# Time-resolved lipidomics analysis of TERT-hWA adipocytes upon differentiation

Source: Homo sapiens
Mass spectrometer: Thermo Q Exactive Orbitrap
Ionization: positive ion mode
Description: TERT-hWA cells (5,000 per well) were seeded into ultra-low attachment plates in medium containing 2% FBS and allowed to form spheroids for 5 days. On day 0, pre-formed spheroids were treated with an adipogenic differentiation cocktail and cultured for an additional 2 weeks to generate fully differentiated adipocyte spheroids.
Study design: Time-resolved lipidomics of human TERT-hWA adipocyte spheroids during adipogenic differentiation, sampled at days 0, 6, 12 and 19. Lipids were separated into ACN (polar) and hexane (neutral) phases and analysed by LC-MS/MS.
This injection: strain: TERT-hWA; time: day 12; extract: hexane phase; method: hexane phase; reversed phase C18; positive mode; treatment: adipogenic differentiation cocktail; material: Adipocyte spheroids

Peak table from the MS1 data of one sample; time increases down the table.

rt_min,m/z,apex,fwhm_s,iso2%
26.64,258.170,4.3e4,27,-
26.69,414.184,5.4e4,72,-
26.69,432.281,4.7e4,26,-
26.73,374.327,5.4e4,80,-
26.73,851.789,5.2e4,21,-
26.77,389.346,6.4e4,552,-
26.77,315.150,6.1e4,369,-
26.77,377.269,5.2e4,90,-
26.82,286.202,5.6e4,200,-
26.82,601.472,4.1e4,26,-
26.86,279.232,1.4e5,806,-
26.86,265.180,1.1e5,726,-
26.86,385.776,9.8e4,516,-
26.86,317.305,6.5e4,582,-
26.86,305.172,6.1e4,263,-
26.86,399.347,4.7e4,90,-
26.86,434.336,4.3e4,66,-
26.91,699.257,1.5e5,723,-
26.91,303.290,7.0e4,546,-
26.91,425.907,6.5e4,80,-
26.91,796.739,5.9e4,58,-
26.91,311.295,4.7e4,69,-
26.95,475.415,2.2e5,497,-
26.95,563.371,7.8e4,678,-
26.95,334.479,5.4e4,21,-
26.95,464.293,4.7e4,32,-
26.95,279.194,4.3e4,21,-
26.99,647.460,3.7e5,635,-
26.99,265.217,1.4e5,665,-
26.99,256.264,1.3e5,675,-
26.99,625.238,1.3e5,715,-
26.99,700.256,1.1e5,779,-
26.99,283.176,5.6e4,419,-
26.99,320.243,5.5e4,347,-
26.99,390.856,5.1e4,85,-
27.04,686.202,1.9e5,718,-
27.04,363.172,1.4e5,776,-
27.04,567.574,5.6e4,185,-
27.04,267.269,4.9e4,42,-
27.04,327.179,4.7e4,21,-
27.08,758.222,1.6e5,787,-
27.08,256.851,1.5e5,323,-
27.08,538.165,1.2e5,752,-
27.08,335.221,1.2e5,715,-
27.08,626.237,8.7e4,651,-
27.08,330.301,7.7e4,555,-
27.08,325.163,6.3e4,527,-
27.08,362.227,5.9e4,130,-
27.08,529.462,5.4e4,111,-
27.08,361.856,5.1e4,27,-
27.08,332.331,4.9e4,16,-
27.13,263.685,1.3e5,106,-
27.13,649.467,5.4e4,42,-
27.13,583.378,5.3e4,13,-
27.13,874.787,5.2e4,77,-
27.17,273.185,2.5e5,713,-
27.17,624.237,2.1e5,723,-
27.17,351.912,2.1e5,212,-
27.17,264.254,1.7e5,721,-
27.17,263.936,1.0e5,124,-
27.17,386.152,9.9e4,723,-
27.17,772.275,7.6e4,659,-
27.17,336.202,6.1e4,193,-
27.17,794.724,5.0e4,40,-
27.22,411.173,1.2e5,779,-
27.22,531.478,1.0e5,464,-
27.22,388.859,8.8e4,377,-
27.22,281.843,7.6e4,193,-
27.22,267.232,5.9e4,508,-
27.26,251.047,3.1e5,662,-
27.26,385.274,3.1e5,776,-
27.26,328.012,2.1e5,670,-
27.26,362.759,6.8e4,358,-
27.26,667.951,6.3e4,42,-
27.26,551.515,6.1e4,164,-
27.26,341.305,5.4e4,101,-
27.26,307.189,4.5e4,77,-
27.26,432.281,4.5e4,29,-
27.26,322.223,4.2e4,19,-
27.30,330.009,2.1e5,662,-
27.30,306.301,1.8e5,721,-
27.30,363.253,1.5e5,662,-
27.30,332.006,8.3e4,573,-
27.30,359.859,7.6e4,587,-
27.30,380.827,6.7e4,130,-
27.30,846.755,6.4e4,92,-
27.30,519.361,6.2e4,207,-
27.30,304.176,5.7e4,294,-
27.30,524.835,5.3e4,161,-
27.30,339.289,4.8e4,34,-
27.30,851.789,4.7e4,21,-
27.35,370.129,1.3e5,665,-
27.35,504.348,8.6e4,289,-
27.35,326.342,6.6e4,422,-
27.35,334.186,6.6e4,497,-
27.35,266.850,5.9e4,124,-
27.35,281.211,5.7e4,140,-
27.35,444.878,5.0e4,56,-
27.35,341.799,5.0e4,16,-
27.39,562.521,8.7e4,568,-
